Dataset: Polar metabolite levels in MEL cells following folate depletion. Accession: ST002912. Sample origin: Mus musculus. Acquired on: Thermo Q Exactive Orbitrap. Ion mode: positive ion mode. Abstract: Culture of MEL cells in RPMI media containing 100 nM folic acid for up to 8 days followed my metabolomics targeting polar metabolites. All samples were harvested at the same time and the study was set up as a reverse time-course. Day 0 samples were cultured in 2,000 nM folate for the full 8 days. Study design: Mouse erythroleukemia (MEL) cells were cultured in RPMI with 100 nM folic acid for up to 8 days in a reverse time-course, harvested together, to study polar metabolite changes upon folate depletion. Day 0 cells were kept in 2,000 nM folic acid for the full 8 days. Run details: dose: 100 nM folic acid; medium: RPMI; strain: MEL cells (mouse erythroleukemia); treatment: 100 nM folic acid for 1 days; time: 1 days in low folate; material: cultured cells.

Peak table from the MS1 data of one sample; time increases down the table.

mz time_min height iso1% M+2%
170.081 7.22 1.4e5 - -
341.182 7.22 9.8e4 - -
188.092 7.22 9.5e4 - -
103.955 7.22 7.5e4 - -
257.186 7.22 7.3e4 - -
251.123 7.22 6.9e4 - -
251.069 7.22 6.5e4 - -
260.149 7.22 6.0e4 - -
129.066 7.22 6.0e4 - -
243.206 7.22 5.8e4 - -
390.080 7.22 5.6e4 - -
304.150 7.24 2.7e5 - -
316.102 7.24 2.5e5 14 -
311.087 7.24 1.9e5 - -
320.145 7.26 3.4e5 - -
191.103 7.26 2.2e5 - -
157.061 7.26 2.0e5 - -
146.027 7.26 1.9e5 - -
158.027 7.26 1.8e5 - -
148.097 7.26 1.7e5 - -
191.066 7.26 1.1e5 - -
467.187 7.26 1.1e5 - -
225.071 7.26 1.0e5 - -
288.203 7.26 1.0e5 - -
420.124 7.26 9.9e4 - -
246.133 7.26 9.3e4 - -
350.156 7.26 9.1e4 - -
255.008 7.26 8.6e4 - -
334.160 7.26 8.1e4 - -
260.197 7.26 7.8e4 - -
253.103 7.26 7.4e4 - -
274.165 7.26 6.1e4 - -
305.171 7.26 5.8e4 - -
123.097 7.29 2.6e5 - -
344.227 7.29 8.2e4 - -
336.326 7.29 7.7e4 - -
321.975 7.29 6.8e4 - -
267.120 7.29 6.8e4 - -
284.099 7.29 6.5e4 - -
284.205 7.29 6.0e4 - -
